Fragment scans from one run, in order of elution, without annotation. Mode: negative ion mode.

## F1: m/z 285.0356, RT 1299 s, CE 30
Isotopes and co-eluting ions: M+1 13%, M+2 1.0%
59.014 [11], 121.030 [100], 141.017 [6], 203.034 [27]

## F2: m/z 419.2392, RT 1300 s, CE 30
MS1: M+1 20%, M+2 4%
59.014 [49], 97.028 [9], 141.017 [26], 255.233 [100], 324.776 [8], 337.235 [56]

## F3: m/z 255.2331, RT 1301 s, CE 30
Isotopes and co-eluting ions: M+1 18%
71.944 [1], 255.233 [100]

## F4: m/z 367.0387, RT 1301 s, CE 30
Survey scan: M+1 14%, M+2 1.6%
59.014 [13], 121.030 [100], 141.017 [7], 203.033 [45]

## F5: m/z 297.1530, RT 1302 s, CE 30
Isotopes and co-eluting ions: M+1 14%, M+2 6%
97.032 [2], 121.029 [2], 130.854 [2], 168.980 [1], 183.012 [4], 297.153 [100]

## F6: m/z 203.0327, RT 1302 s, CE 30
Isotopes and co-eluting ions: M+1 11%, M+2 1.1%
59.014 [5], 121.030 [100]

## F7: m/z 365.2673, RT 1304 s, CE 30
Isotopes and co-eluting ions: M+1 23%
59.014 [15], 118.970 [5], 201.026 [19], 283.264 [100], 365.267 [21]

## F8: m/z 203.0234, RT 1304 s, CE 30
59.014 [5], 121.030 [100]

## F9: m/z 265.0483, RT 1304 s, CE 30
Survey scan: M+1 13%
96.960 [20], 121.030 [100], 265.049 [5]

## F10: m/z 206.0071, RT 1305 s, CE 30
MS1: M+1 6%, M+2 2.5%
61.988 [100]

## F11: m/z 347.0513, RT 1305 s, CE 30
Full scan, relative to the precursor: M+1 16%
96.960 [6], 97.030 [7], 121.030 [100], 203.033 [10], 265.048 [21], 265.148 [42]

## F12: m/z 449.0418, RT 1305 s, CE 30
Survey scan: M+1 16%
59.014 [17], 69.964 [5], 97.029 [10], 97.034 [5], 121.030 [100], 141.017 [32], 203.033 [88], 207.073 [6], 347.430 [6], 438.136 [5]

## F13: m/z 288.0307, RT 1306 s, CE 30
59.014 [100], 61.988 [24], 158.940 [7], 203.973 [9], 206.008 [6], 227.974 [7]

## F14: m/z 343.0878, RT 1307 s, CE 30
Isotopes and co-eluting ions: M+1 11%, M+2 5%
59.014 [100], 121.030 [10], 178.988 [15], 241.020 [7], 241.057 [26], 283.264 [4]

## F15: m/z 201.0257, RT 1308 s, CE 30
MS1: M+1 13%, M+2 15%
59.014 [100], 157.036 [8], 159.015 [5], 201.026 [24]

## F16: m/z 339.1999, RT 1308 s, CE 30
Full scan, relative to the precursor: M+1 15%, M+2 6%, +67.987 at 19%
59.014 [1], 92.928 [3], 97.030 [2], 116.972 [1], 163.114 [1], 183.013 [3], 206.100 [1], 238.225 [1], 250.232 [1], 257.239 [1],
285.178 [1], 339.200 [100]

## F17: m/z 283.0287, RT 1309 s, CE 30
59.014 [48], 201.026 [100]

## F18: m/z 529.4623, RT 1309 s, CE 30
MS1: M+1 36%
72.955 [12], 97.032 [14], 116.847 [13], 121.030 [14], 201.027 [21], 261.091 [13], 283.265 [19], 353.366 [14], 365.266 [15], 480.104 [15],
509.820 [16], 529.460 [100]

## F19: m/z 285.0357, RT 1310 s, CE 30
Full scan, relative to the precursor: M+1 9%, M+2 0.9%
59.014 [11], 121.030 [100], 141.017 [6], 203.034 [32]

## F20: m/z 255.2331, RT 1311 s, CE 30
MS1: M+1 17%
255.178 [1], 255.233 [100], 255.289 [1]

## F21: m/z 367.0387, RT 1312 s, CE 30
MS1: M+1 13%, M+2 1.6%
59.014 [12], 97.029 [5], 121.030 [100], 141.017 [10], 203.033 [46]

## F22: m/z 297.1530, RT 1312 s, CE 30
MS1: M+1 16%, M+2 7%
59.014 [2], 66.002 [2], 97.030 [3], 121.030 [2], 183.012 [4], 297.153 [100]

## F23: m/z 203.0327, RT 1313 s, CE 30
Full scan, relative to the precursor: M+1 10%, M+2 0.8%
59.014 [5], 121.030 [100]

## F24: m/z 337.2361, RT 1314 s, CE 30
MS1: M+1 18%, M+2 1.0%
59.014 [14], 255.233 [100], 337.237 [21]

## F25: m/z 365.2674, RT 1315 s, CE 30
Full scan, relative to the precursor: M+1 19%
59.014 [17], 118.970 [5], 201.026 [19], 283.264 [100], 365.268 [20]

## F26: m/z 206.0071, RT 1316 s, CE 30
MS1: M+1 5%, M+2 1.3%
61.988 [100]

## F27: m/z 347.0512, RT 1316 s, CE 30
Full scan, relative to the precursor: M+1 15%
96.960 [4], 97.032 [6], 121.030 [100], 203.032 [12], 265.049 [17], 265.148 [41]

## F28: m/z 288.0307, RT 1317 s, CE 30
59.014 [100], 61.988 [21], 158.939 [6], 203.973 [9], 206.007 [5], 227.973 [8]

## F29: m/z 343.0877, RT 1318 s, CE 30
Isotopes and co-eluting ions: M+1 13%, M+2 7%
59.014 [100], 116.973 [5], 121.029 [10], 178.989 [15], 241.020 [6], 241.056 [27]

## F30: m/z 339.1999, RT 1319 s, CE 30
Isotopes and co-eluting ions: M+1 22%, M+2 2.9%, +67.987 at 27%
59.928 [1], 69.913 [1], 92.928 [5], 97.031 [2], 116.973 [1], 183.012 [4], 257.239 [2], 339.200 [100]

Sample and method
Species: Mus musculus
Acquired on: Thermo Q Exactive Plus Orbitrap
Study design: Mouse N2A cells lacking Piezo1 were transfected with an empty tdTomato vector (mock), TMEM120A or TMEM120B. Lipid profiles were compared to test whether TMEM120A changes cellular lipid content, which could explain its inhibition of PIEZO2 channels.
This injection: strain: N2A Piezo1 knockout cell line; time: 48 hours after transfection; method: negative ionization, reversed phase lipidomics; material: Neuro2A cells; chromatography: Reversed phase; Agilent InfinityLab Poroshell 120 EC-C18 (100 x 3mm,2.7um)
Study: Analysis of lipid profiles of N2A-Pz1-KO cells expressing tdTOMATO-vector (mock), TMEM120A, or TMEM120B
